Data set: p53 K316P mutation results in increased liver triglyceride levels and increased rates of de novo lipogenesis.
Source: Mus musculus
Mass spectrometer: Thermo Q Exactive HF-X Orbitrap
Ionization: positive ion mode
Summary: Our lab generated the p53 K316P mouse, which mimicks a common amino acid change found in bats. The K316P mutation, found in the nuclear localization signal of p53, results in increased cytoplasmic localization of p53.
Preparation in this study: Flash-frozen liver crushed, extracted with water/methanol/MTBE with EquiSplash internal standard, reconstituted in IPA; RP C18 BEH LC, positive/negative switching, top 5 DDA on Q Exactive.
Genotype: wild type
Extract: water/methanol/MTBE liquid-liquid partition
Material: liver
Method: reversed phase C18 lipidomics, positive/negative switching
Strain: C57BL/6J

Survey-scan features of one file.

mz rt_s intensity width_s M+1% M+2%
1277.1691 1033 5.7e5 7 - -
1032.9478 1036 1.3e6 10 73 32
1433.3554 1039 3.3e6 13 109 57
1139.0693 1039 1.8e6 9 69 36
1113.0530 1039 1.6e6 13 73 33
1874.7172 1039 9.2e5 36 - -
1087.0370 1039 9.1e5 9 68 -
1032.0150 1039 5.8e5 9 - -
1397.3000 1041 1.0e6 7 115 -
1413.2931 1041 5.9e5 6 118 -
703.6960 1041 5.7e5 10 - -
1525.4185 1045 1.4e6 14 108 64
1808.6718 1045 7.4e5 53 62 -
1004.9957 1045 6.1e5 10 66 -
1094.9853 1048 5.1e6 10 79 34
1077.9584 1048 1.4e6 10 77 38
1179.0815 1048 1.4e6 12 91 40
677.6822 1048 5.9e5 8 - -
1165.0655 1049 1.0e6 8 86 43
1127.0690 1051 1.8e6 12 79 29
1404.2633 1051 1.5e6 12 115 74
1399.3144 1052 2.8e7 11 113 63
1382.2884 1052 2.3e6 11 107 63
1420.2435 1053 6.3e6 12 119 75
1153.0855 1053 1.0e6 12 86 38
923.7446 1053 7.4e5 24 60 -
827.7858 1053 6.4e5 11 48 -
920.7189 1053 5.8e5 23 - -
365.2781 1055 6.9e5 42 - -
1101.0527 1055 6.0e5 10 71 -
894.7041 1056 8.8e5 24 - -
918.7039 1056 6.0e5 31 - -
895.7149 1057 1.6e6 25 55 -
921.7295 1057 9.6e5 23 58 -
761.6078 1057 6.4e5 20 61 -
919.7149 1058 1.1e6 29 - -
917.7000 1060 9.6e5 26 - -
897.7281 1060 7.5e5 28 53 -
758.5700 1106 1.1e7 4 47 -
784.5846 1106 1.9e6 7 41 -
806.5703 1106 1.8e6 4 54 -
808.5838 1106 8.0e5 4 50 -
834.6014 1106 5.6e5 4 49 28
